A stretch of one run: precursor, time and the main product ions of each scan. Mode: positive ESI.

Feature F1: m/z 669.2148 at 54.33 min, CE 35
MZ | 271.1478 | 286.3020 | 323.2701 | 357.2827 | 433.2700 | 469.5477 | 475.0951 | 521.2991 | 522.2214 | 539.3651 | 565.1186 | 582.5491 | 593.4896 | 603.2241 | 632.3792 | 648.8752 | 650.4367 | 651.1618
rel. int. | 28.0 | 6.6 | 7.1 | 7.4 | 32.8 | 8.4 | 15.4 | 20.2 | 6.1 | 8.6 | 6.5 | 6.1 | 6.5 | 7.5 | 6.2 | 11.9 | 40.2 | 100.0

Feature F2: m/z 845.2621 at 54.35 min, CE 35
MZ | 301.3273 | 337.1281 | 343.0471 | 486.1249 | 519.4171 | 531.3712 | 537.5389 | 548.9619 | 549.5678 | 663.4841 | 697.4505 | 715.1071 | 800.2552 | 801.2497 | 815.4381 | 816.9760 | 826.4028 | 827.6620
rel. int. | 77.6 | 29.4 | 31.9 | 41.1 | 41.7 | 24.5 | 21.1 | 50.1 | 31.2 | 32.6 | 37.5 | 52.8 | 30.2 | 77.4 | 31.2 | 27.3 | 70.0 | 100.0

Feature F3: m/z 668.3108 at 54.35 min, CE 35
MZ | 285.0858 | 286.0100 | 287.2755 | 432.3224 | 434.2125 | 520.4055 | 521.4028 | 536.2228 | 537.4687 | 538.4167 | 539.3668 | 544.4505 | 574.0118 | 631.7932 | 636.4568 | 650.2251 | 651.1988 | 659.0829
rel. int. | 30.2 | 42.7 | 21.0 | 16.1 | 17.2 | 46.2 | 29.8 | 43.8 | 18.4 | 69.9 | 15.3 | 25.4 | 18.2 | 13.9 | 19.0 | 100.0 | 73.6 | 23.0

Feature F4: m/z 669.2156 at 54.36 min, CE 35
MZ | 271.1082 | 278.1784 | 323.2651 | 394.3279 | 432.9962 | 475.1818 | 494.6914 | 521.4661 | 539.4227 | 540.3214 | 555.5622 | 575.9838 | 593.0336 | 594.5146 | 625.0267 | 633.0925 | 650.6118 | 651.2687
rel. int. | 35.2 | 8.3 | 22.1 | 7.9 | 7.8 | 15.5 | 9.5 | 20.2 | 22.3 | 11.9 | 7.8 | 8.4 | 7.9 | 16.8 | 18.3 | 13.9 | 66.3 | 100.0

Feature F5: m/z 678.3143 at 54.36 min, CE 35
MZ | 318.2816 | 327.2254 | 367.3168 | 371.1689 | 412.4504 | 437.3292 | 483.4600 | 496.3495 | 500.3879 | 532.3967 | 549.5319 | 550.3933 | 603.3209 | 616.3529 | 633.7108 | 634.4339 | 660.3732 | 661.4779
rel. int. | 29.6 | 14.9 | 39.1 | 8.9 | 11.9 | 9.4 | 12.6 | 70.9 | 100.0 | 6.7 | 8.9 | 5.6 | 8.8 | 7.1 | 5.4 | 16.4 | 8.9 | 27.9

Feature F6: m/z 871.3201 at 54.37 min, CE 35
MZ | 417.4100 | 435.3441 | 436.4092 | 502.3518 | 546.3569 | 563.0641 | 564.2834 | 595.3560 | 613.2585 | 724.5204 | 740.8383 | 741.7894 | 742.4471 | 791.4572 | 796.3926 | 809.5519 | 827.3621 | 853.3563
rel. int. | 12.8 | 30.3 | 9.3 | 10.4 | 22.8 | 14.3 | 47.7 | 26.9 | 17.0 | 69.6 | 12.4 | 16.2 | 100.0 | 8.1 | 31.6 | 8.7 | 21.4 | 61.0

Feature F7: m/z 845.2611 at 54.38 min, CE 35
MZ | 271.1005 | 519.2931 | 558.1924 | 596.7742 | 624.4551 | 658.1407 | 680.2684 | 697.4144 | 715.4235 | 716.4512 | 732.8632 | 770.8034 | 781.6534 | 801.3074 | 805.6042 | 814.8007 | 826.5579 | 827.4757
rel. int. | 92.2 | 39.1 | 31.1 | 41.2 | 46.8 | 36.1 | 33.8 | 34.8 | 28.7 | 41.7 | 37.6 | 26.7 | 31.7 | 100.0 | 46.3 | 58.2 | 71.6 | 66.3

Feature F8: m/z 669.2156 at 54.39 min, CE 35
MZ | 271.0426 | 278.1506 | 323.0894 | 433.2477 | 507.0134 | 538.5333 | 539.4518 | 548.7203 | 577.3267 | 594.4644 | 607.4675 | 614.8252 | 625.3994 | 632.1301 | 650.2281 | 650.9251 | 651.5949 | 659.4869
rel. int. | 22.4 | 13.6 | 34.1 | 15.9 | 13.9 | 12.3 | 20.8 | 14.7 | 12.1 | 12.8 | 15.7 | 12.5 | 22.6 | 26.6 | 39.7 | 100.0 | 39.0 | 24.8

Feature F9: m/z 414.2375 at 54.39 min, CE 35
MZ | 350.3196 | 352.3459 | 368.2801 | 396.2704
rel. int. | 12.0 | 5.5 | 6.2 | 100.0

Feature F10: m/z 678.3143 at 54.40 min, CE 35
MZ | 318.3241 | 327.3861 | 367.2924 | 412.4694 | 421.2916 | 437.3582 | 456.4890 | 483.3684 | 496.4150 | 500.4229 | 532.4686 | 549.3460 | 550.4387 | 603.3381 | 634.4908 | 650.5021 | 660.4831 | 661.4628
rel. int. | 23.5 | 9.7 | 40.7 | 9.9 | 10.7 | 9.7 | 21.0 | 11.2 | 100.0 | 97.4 | 6.0 | 9.7 | 5.5 | 8.4 | 28.7 | 8.7 | 14.4 | 35.6

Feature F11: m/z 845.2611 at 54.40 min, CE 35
MZ | 271.1512 | 343.0557 | 401.1493 | 504.9448 | 518.9265 | 531.3642 | 662.1579 | 680.3502 | 699.4847 | 717.3351 | 753.0867 | 768.3033 | 796.5120 | 801.3591 | 814.2960 | 815.2802 | 827.2983 | 828.4146
rel. int. | 32.3 | 42.8 | 16.0 | 17.2 | 20.2 | 26.2 | 15.3 | 15.6 | 27.8 | 22.3 | 19.4 | 23.3 | 19.2 | 100.0 | 41.3 | 19.6 | 57.9 | 61.9

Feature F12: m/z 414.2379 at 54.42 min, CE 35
MZ | 350.2836 | 352.4001 | 368.3643 | 396.2697
rel. int. | 13.7 | 5.7 | 6.4 | 100.0

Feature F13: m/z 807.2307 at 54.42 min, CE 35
MZ | 271.0695 | 313.2043 | 519.1303 | 520.2469 | 541.3416 | 559.2867 | 788.3569 | 789.3021
rel. int. | 100.0 | 4.7 | 89.3 | 3.4 | 5.3 | 22.1 | 5.0 | 4.3

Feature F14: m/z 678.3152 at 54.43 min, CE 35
MZ | 318.2197 | 327.2944 | 343.1091 | 367.2800 | 371.4257 | 412.4169 | 439.4521 | 456.3859 | 483.5291 | 496.2680 | 500.3166 | 532.1368 | 549.2886 | 603.4765 | 634.5400 | 650.5229 | 660.2722 | 661.5503
rel. int. | 23.9 | 13.8 | 6.1 | 29.8 | 6.3 | 9.6 | 5.4 | 27.2 | 10.9 | 69.6 | 100.0 | 7.0 | 8.0 | 8.4 | 19.2 | 6.8 | 13.0 | 32.1

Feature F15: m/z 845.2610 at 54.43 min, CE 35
MZ | 271.2231 | 343.1209 | 494.5627 | 504.9749 | 520.5679 | 549.1868 | 579.4448 | 681.1199 | 717.3538 | 779.3909 | 791.4970 | 796.6763 | 802.3566 | 813.8401 | 814.6709 | 815.2903 | 827.3442 | 828.3720
rel. int. | 47.7 | 77.5 | 24.5 | 21.9 | 24.5 | 31.2 | 22.7 | 28.8 | 100.0 | 26.1 | 23.7 | 46.9 | 55.5 | 29.0 | 22.1 | 38.4 | 92.8 | 75.0

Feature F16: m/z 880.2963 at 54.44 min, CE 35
MZ | 336.9982 | 508.3941 | 523.2964 | 538.3538 | 586.4544 | 605.0377 | 606.1698 | 651.2905 | 653.2651 | 676.7968 | 708.1959 | 813.8701 | 834.3209 | 836.8975 | 844.0591 | 857.6595 | 861.0847 | 864.2981
rel. int. | 36.0 | 21.6 | 25.9 | 39.1 | 38.7 | 22.7 | 44.9 | 100.0 | 21.3 | 35.5 | 30.8 | 23.9 | 31.5 | 45.2 | 50.0 | 35.4 | 36.8 | 57.1

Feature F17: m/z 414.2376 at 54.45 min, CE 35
MZ | 350.3087 | 352.3468 | 368.2546 | 396.2931
rel. int. | 14.0 | 4.9 | 5.4 | 100.0

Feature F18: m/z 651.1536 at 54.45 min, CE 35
MZ | 271.1052 | 433.0778 | 475.2565 | 519.1740 | 565.0567
rel. int. | 100.0 | 5.5 | 3.1 | 58.2 | 3.6

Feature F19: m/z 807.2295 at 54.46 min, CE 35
MZ | 271.0563 | 433.1792 | 519.2183 | 541.4156 | 559.3734 | 788.3640 | 789.2970
rel. int. | 100.0 | 4.1 | 96.5 | 5.5 | 19.0 | 6.5 | 4.9

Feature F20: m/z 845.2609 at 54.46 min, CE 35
MZ | 271.2347 | 343.2128 | 549.2506 | 667.5143 | 681.3674 | 699.3996 | 717.2408 | 721.1345 | 759.3640 | 760.6993 | 795.8987 | 796.5746 | 801.0521 | 802.6232 | 814.6794 | 816.4152 | 827.2220 | 828.1731
rel. int. | 30.6 | 32.2 | 39.3 | 35.2 | 26.0 | 60.5 | 67.1 | 25.0 | 34.9 | 85.3 | 39.1 | 40.8 | 44.5 | 39.8 | 66.3 | 30.2 | 100.0 | 36.2

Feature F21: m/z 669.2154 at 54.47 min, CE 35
MZ | 309.1639 | 323.3687 | 340.1530 | 356.8671 | 422.2816 | 491.2109 | 523.5627 | 540.4017 | 549.4294 | 594.3640 | 607.3317 | 611.9294 | 612.5613 | 619.4174 | 625.7736 | 643.1094 | 651.6758 | 652.5078
rel. int. | 8.1 | 13.6 | 8.4 | 8.5 | 9.7 | 28.6 | 7.7 | 9.5 | 8.1 | 24.6 | 10.4 | 7.9 | 11.0 | 10.3 | 14.4 | 14.3 | 100.0 | 22.8

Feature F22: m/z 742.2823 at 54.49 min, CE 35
MZ | 417.3578 | 546.3156 | 577.3531 | 594.3210 | 595.4314 | 612.3024 | 613.4511 | 649.3241 | 706.3344 | 723.8001 | 724.4392
rel. int. | 3.3 | 6.6 | 6.2 | 4.2 | 17.8 | 3.4 | 3.5 | 3.3 | 36.9 | 16.1 | 100.0

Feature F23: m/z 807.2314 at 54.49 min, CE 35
MZ | 271.1075 | 519.1291 | 520.1420 | 541.4597 | 559.4427 | 788.4565 | 789.4794
rel. int. | 100.0 | 89.6 | 3.5 | 3.1 | 14.6 | 4.1 | 7.5

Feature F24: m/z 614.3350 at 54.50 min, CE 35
MZ | 434.3351 | 449.1570 | 453.1976 | 467.2936 | 493.4024 | 561.7086 | 563.3209 | 564.3118 | 568.2222 | 569.3759 | 578.2917 | 579.4949 | 581.7185 | 582.4186 | 595.2499 | 596.4145 | 597.3019 | 599.3890
rel. int. | 12.4 | 12.0 | 14.0 | 22.8 | 11.6 | 17.3 | 12.9 | 20.0 | 12.7 | 20.7 | 12.1 | 12.6 | 15.3 | 97.3 | 71.1 | 100.0 | 22.7 | 20.1

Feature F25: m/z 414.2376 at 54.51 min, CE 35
MZ | 350.3256 | 351.3008 | 352.3127 | 368.3376 | 396.3239 | 397.2733
rel. int. | 11.6 | 6.6 | 5.6 | 5.3 | 100.0 | 42.4

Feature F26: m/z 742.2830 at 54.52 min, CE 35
MZ | 417.3975 | 546.3031 | 576.8884 | 577.5155 | 594.3310 | 595.3331 | 612.3492 | 705.7659 | 706.3978 | 723.9234 | 724.5474
rel. int. | 3.3 | 7.4 | 3.3 | 6.1 | 4.8 | 20.9 | 3.4 | 5.1 | 38.1 | 30.0 | 100.0

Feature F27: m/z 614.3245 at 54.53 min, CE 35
MZ | 257.1417 | 331.0193 | 367.3869 | 467.4006 | 485.2280 | 540.7353 | 542.5419 | 549.6328 | 555.1526 | 561.5219 | 562.5807 | 574.6503 | 578.5175 | 579.5229 | 580.5636 | 582.2924 | 595.2779 | 596.3875
rel. int. | 11.3 | 10.8 | 9.7 | 21.7 | 32.7 | 10.5 | 10.7 | 15.1 | 12.2 | 24.8 | 29.8 | 10.8 | 16.7 | 11.7 | 20.7 | 98.5 | 99.0 | 100.0

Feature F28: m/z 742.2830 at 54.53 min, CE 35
MZ | 417.3385 | 546.4722 | 577.3318 | 578.4775 | 595.2852 | 596.4354 | 706.4352 | 707.4913 | 724.3898 | 725.4490
rel. int. | 3.7 | 4.0 | 5.0 | 4.6 | 16.2 | 9.8 | 27.4 | 17.0 | 100.0 | 52.9

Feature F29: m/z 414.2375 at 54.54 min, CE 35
MZ | 350.3713 | 351.3255 | 352.2835 | 368.3388 | 369.3910 | 396.3070 | 397.2963
rel. int. | 12.3 | 8.1 | 4.7 | 4.8 | 3.8 | 100.0 | 49.2

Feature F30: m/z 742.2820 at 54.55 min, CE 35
MZ | 417.2327 | 546.4478 | 577.3187 | 594.5375 | 595.3380 | 706.4022 | 724.3211
rel. int. | 3.3 | 4.6 | 6.8 | 3.5 | 14.0 | 25.3 | 100.0

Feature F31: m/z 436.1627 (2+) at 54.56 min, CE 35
MZ | 179.0631 | 234.1567 | 308.0866 | 320.2352 | 362.7492 | 371.7490 | 398.6767 | 407.2384 | 417.2974 | 418.3684 | 427.4748 | 564.2663 | 566.3796 | 590.2939 | 595.4337 | 636.4954 | 742.4487
rel. int. | 3.3 | 5.3 | 23.8 | 5.7 | 100.0 | 38.6 | 17.8 | 7.2 | 9.2 | 6.8 | 11.8 | 11.5 | 4.3 | 3.3 | 3.9 | 4.8 | 4.0

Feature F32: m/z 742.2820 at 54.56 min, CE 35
MZ | 546.5406 | 547.5175 | 577.2870 | 578.3957 | 595.2965 | 596.4232 | 706.3443 | 707.4276 | 724.3906 | 725.3955
rel. int. | 3.1 | 3.7 | 4.7 | 7.0 | 13.5 | 11.1 | 21.1 | 27.5 | 77.8 | 100.0

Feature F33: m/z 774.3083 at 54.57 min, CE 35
MZ | 573.3360 | 591.4145 | 609.4097 | 627.3441 | 645.4214 | 720.3442 | 738.3856 | 756.2462
rel. int. | 4.8 | 4.7 | 13.6 | 12.9 | 4.3 | 6.9 | 42.3 | 100.0

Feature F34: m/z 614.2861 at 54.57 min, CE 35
MZ | 449.2764 | 460.4388 | 467.4055 | 485.1721 | 503.3430 | 541.4980 | 561.3870 | 562.4074 | 564.0622 | 570.7518 | 578.3571 | 579.4510 | 580.3961 | 581.5991 | 582.3306 | 595.3329 | 596.3150 | 597.6050
rel. int. | 10.7 | 6.4 | 14.1 | 13.9 | 5.4 | 6.0 | 15.3 | 6.8 | 12.4 | 7.3 | 8.1 | 35.5 | 11.0 | 10.7 | 27.4 | 100.0 | 86.6 | 5.5

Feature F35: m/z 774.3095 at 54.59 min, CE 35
MZ | 591.3868 | 609.3878 | 627.3715 | 645.3319 | 720.3481 | 737.6941 | 738.3668 | 756.2488
rel. int. | 4.3 | 13.5 | 15.0 | 5.2 | 7.9 | 3.5 | 32.1 | 100.0

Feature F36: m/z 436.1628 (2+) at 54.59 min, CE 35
MZ | 234.1493 | 308.1778 | 320.1609 | 362.7839 | 371.8116 | 398.7511 | 407.0901 | 417.3188 | 418.3329 | 426.7839 | 427.5572 | 564.2240 | 566.3196 | 590.3141 | 595.3818 | 636.5245 | 719.2293
rel. int. | 4.3 | 20.5 | 4.8 | 100.0 | 37.0 | 12.4 | 7.8 | 10.1 | 5.8 | 3.1 | 8.2 | 10.0 | 5.8 | 4.4 | 4.4 | 3.4 | 3.1

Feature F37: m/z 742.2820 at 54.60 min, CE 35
MZ | 417.2745 | 546.4341 | 547.3472 | 577.4268 | 578.4234 | 594.8587 | 595.5172 | 596.4727 | 706.3191 | 707.4789 | 724.3613 | 725.3621
rel. int. | 5.2 | 4.2 | 3.8 | 5.7 | 4.9 | 3.3 | 11.4 | 11.9 | 26.5 | 33.1 | 94.9 | 100.0

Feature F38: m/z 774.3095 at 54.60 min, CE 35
MZ | 301.0707 | 591.3287 | 592.3469 | 609.4080 | 610.4700 | 627.5168 | 628.5020 | 664.4934 | 681.4450 | 720.6882 | 721.5810 | 738.3606 | 739.4437 | 756.4229 | 757.3705
rel. int. | 5.1 | 3.8 | 3.3 | 13.9 | 15.3 | 11.8 | 13.6 | 3.5 | 3.3 | 5.0 | 7.0 | 29.7 | 38.3 | 78.3 | 100.0

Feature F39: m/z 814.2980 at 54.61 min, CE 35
MZ | 564.0989 | 582.3653 | 592.3036 | 610.4089 | 649.3674 | 667.4003 | 684.6364 | 685.3505 | 721.2997 | 739.4046 | 778.3699 | 796.4018
rel. int. | 3.5 | 3.2 | 6.5 | 7.5 | 13.7 | 56.2 | 13.1 | 61.4 | 4.3 | 12.1 | 10.6 | 100.0

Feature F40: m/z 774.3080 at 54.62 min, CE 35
MZ | 573.2812 | 591.3218 | 609.3755 | 627.3697 | 645.2816 | 720.3165 | 737.7643 | 738.3709 | 756.2678
rel. int. | 3.4 | 4.0 | 16.3 | 10.2 | 4.3 | 4.8 | 6.0 | 34.2 | 100.0

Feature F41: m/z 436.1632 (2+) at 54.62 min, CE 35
MZ | 234.2112 | 307.6451 | 308.2666 | 320.2181 | 362.7833 | 371.7169 | 398.7104 | 407.1796 | 417.2682 | 418.3142 | 427.1098 | 427.8573 | 564.2204 | 566.3857 | 590.2114 | 595.3178 | 719.3419
rel. int. | 3.5 | 5.2 | 17.2 | 4.3 | 100.0 | 32.9 | 12.9 | 5.1 | 8.6 | 6.0 | 5.5 | 3.1 | 9.1 | 3.1 | 6.4 | 4.4 | 4.3

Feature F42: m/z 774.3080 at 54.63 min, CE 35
MZ | 301.2255 | 573.4788 | 591.5129 | 592.4147 | 609.3936 | 610.4530 | 627.3903 | 628.3696 | 645.1747 | 646.3217 | 703.5916 | 720.5708 | 721.5101 | 738.3712 | 739.3623 | 756.3502 | 757.3960
rel. int. | 3.5 | 3.3 | 5.5 | 6.9 | 17.3 | 13.5 | 12.9 | 13.6 | 5.7 | 5.1 | 3.3 | 5.6 | 6.0 | 40.4 | 47.8 | 95.7 | 100.0

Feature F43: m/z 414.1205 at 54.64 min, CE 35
MZ | 207.1039 | 208.0649 | 241.0307 | 265.1205 | 350.2866 | 368.1576 | 378.2059 | 396.2139
rel. int. | 4.8 | 5.1 | 8.5 | 3.5 | 8.7 | 13.4 | 3.9 | 100.0

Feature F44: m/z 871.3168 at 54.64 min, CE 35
MZ | 417.2811 | 435.3725 | 564.2471 | 566.3907 | 595.3948 | 613.2799 | 667.3466 | 706.4957 | 723.6570 | 724.3911 | 742.3202 | 772.3497 | 796.4667 | 827.0491 | 834.4946 | 835.5603 | 852.3967 | 853.4709
rel. int. | 4.6 | 12.9 | 16.9 | 7.7 | 36.0 | 25.4 | 8.0 | 4.4 | 11.6 | 100.0 | 75.6 | 3.1 | 11.9 | 6.5 | 4.1 | 3.8 | 10.0 | 47.0

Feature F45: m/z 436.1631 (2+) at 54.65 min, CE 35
MZ | 307.6714 | 308.2730 | 320.2728 | 362.8637 | 363.7836 | 371.8761 | 372.7430 | 398.8425 | 407.2806 | 417.2187 | 427.4915 | 564.3181 | 566.3071 | 590.1834 | 719.3486
rel. int. | 4.1 | 14.4 | 4.7 | 100.0 | 8.6 | 32.3 | 3.8 | 13.3 | 3.6 | 3.1 | 8.2 | 10.4 | 3.9 | 5.0 | 3.0

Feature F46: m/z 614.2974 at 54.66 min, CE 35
MZ | 449.3980 | 453.3257 | 467.2448 | 485.3465 | 502.5939 | 523.3915 | 539.3447 | 540.5030 | 546.2401 | 555.4317 | 556.2852 | 561.4422 | 562.4339 | 564.4337 | 582.2502 | 595.3731 | 596.4417 | 599.2017
rel. int. | 8.7 | 16.9 | 22.1 | 27.3 | 11.6 | 9.6 | 11.4 | 8.7 | 7.7 | 10.3 | 14.8 | 26.2 | 11.4 | 11.6 | 13.9 | 95.0 | 100.0 | 7.7

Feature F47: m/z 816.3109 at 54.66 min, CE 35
MZ | 668.5998 | 669.4095 | 686.4158 | 687.4649 | 780.3640 | 798.3154
rel. int. | 6.1 | 12.5 | 11.0 | 11.6 | 5.2 | 100.0

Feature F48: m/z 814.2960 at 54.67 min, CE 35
MZ | 291.2395 | 592.2714 | 610.3115 | 649.4858 | 650.3688 | 667.3618 | 668.1691 | 684.6143 | 685.3285 | 721.3598 | 739.2940 | 778.4559 | 795.7810 | 796.4094
rel. int. | 4.2 | 21.1 | 17.7 | 22.9 | 4.4 | 86.3 | 4.0 | 11.3 | 100.0 | 8.0 | 12.1 | 9.8 | 9.5 | 91.0

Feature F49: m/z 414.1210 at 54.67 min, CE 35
MZ | 207.0746 | 208.1174 | 241.0570 | 265.1714 | 350.3053 | 368.1389 | 378.0689 | 396.1409
rel. int. | 7.4 | 7.1 | 13.7 | 3.6 | 7.9 | 18.2 | 7.7 | 100.0

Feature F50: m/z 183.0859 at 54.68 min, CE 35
MZ | 69.0211 | 128.9911 | 141.8580 | 146.9800 | 164.9701
rel. int. | 3.5 | 12.4 | 3.1 | 63.8 | 100.0

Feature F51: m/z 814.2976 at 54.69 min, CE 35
MZ | 564.3913 | 592.3382 | 610.3456 | 649.3433 | 650.2348 | 667.3141 | 684.6771 | 685.4295 | 721.3588 | 739.3942 | 778.3451 | 796.3304 | 797.3776
rel. int. | 3.1 | 9.1 | 14.1 | 13.6 | 6.5 | 79.6 | 11.1 | 100.0 | 3.6 | 10.3 | 6.5 | 94.7 | 3.1

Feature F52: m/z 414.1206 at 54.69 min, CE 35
MZ | 207.1228 | 208.1018 | 240.9563 | 265.2046 | 350.2959 | 368.1012 | 378.1454 | 396.1385
rel. int. | 9.9 | 7.7 | 15.2 | 3.1 | 6.2 | 19.8 | 6.8 | 100.0

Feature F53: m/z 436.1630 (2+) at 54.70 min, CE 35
MZ | 308.1414 | 320.1199 | 362.8406 | 363.7437 | 371.8277 | 398.8821 | 418.4080 | 427.2141 | 427.9212 | 564.2911 | 590.2503 | 719.2651
rel. int. | 15.3 | 3.3 | 100.0 | 4.7 | 25.9 | 10.6 | 3.3 | 3.4 | 3.5 | 6.7 | 5.2 | 3.7

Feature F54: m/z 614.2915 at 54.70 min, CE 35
MZ | 306.3634 | 453.1458 | 467.3660 | 484.2706 | 485.1992 | 493.3157 | 524.9178 | 533.1223 | 539.3471 | 561.3624 | 563.4631 | 564.4760 | 577.2547 | 579.2609 | 581.9734 | 594.7309 | 595.4141 | 596.3585
rel. int. | 12.8 | 10.4 | 30.7 | 13.4 | 18.3 | 12.2 | 9.5 | 11.2 | 12.7 | 9.8 | 9.5 | 12.7 | 16.2 | 12.3 | 25.6 | 11.1 | 55.8 | 100.0

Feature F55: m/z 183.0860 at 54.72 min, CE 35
MZ | 68.9548 | 128.9710 | 146.9604 | 164.9793
rel. int. | 3.6 | 11.4 | 63.7 | 100.0

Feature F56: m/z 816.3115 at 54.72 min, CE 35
MZ | 651.3212 | 668.4988 | 669.4850 | 686.3429 | 687.2507 | 780.3889 | 797.5113 | 798.4376
rel. int. | 4.0 | 12.4 | 19.4 | 17.2 | 24.6 | 3.9 | 20.1 | 100.0

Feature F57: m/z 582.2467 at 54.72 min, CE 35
MZ | 274.2028 | 295.1952 | 350.2462 | 389.3020 | 409.2834 | 417.2695 | 427.2384 | 428.2957 | 435.2096 | 452.3868 | 453.2459 | 507.3109 | 563.3928 | 564.4321
rel. int. | 6.7 | 6.3 | 4.7 | 7.2 | 3.8 | 12.0 | 15.7 | 4.2 | 100.0 | 6.4 | 20.7 | 14.4 | 4.3 | 27.2

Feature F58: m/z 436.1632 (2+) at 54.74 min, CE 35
MZ | 308.1126 | 320.3652 | 362.8150 | 363.7694 | 371.8706 | 398.8528 | 407.2826 | 417.2938 | 427.1658 | 427.8741 | 564.3580 | 590.2135 | 595.4135 | 719.2956
rel. int. | 16.3 | 3.2 | 100.0 | 7.5 | 22.4 | 12.7 | 3.3 | 3.1 | 3.1 | 4.6 | 7.5 | 4.5 | 3.2 | 3.3

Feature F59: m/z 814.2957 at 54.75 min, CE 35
MZ | 651.3938 | 667.4583 | 668.3522 | 669.3618 | 685.6585 | 686.4579 | 687.3386 | 780.4612 | 797.5250 | 798.4180
rel. int. | 3.4 | 3.4 | 14.9 | 22.1 | 11.8 | 22.7 | 19.4 | 3.3 | 26.3 | 100.0

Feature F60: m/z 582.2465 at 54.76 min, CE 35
MZ | 273.2086 | 274.1844 | 295.1489 | 350.1707 | 389.3323 | 409.3428 | 417.2637 | 427.3454 | 428.4285 | 435.3035 | 452.2983 | 453.1740 | 507.3676 | 546.3334 | 563.2925 | 564.2999
rel. int. | 3.4 | 4.6 | 8.7 | 4.3 | 5.7 | 3.5 | 16.2 | 15.9 | 3.2 | 100.0 | 6.3 | 15.5 | 13.2 | 5.5 | 7.8 | 26.6

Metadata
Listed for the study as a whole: Petroselinum crispum, blank sample
Mass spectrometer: LTQ-FT (Thermo Fisher Scientific)
This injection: tissue: root; cultivar: Paramount; treatment: cultivation shelf grown; organism: Petroselinum crispum
Study: LC-MS analysis of parsley
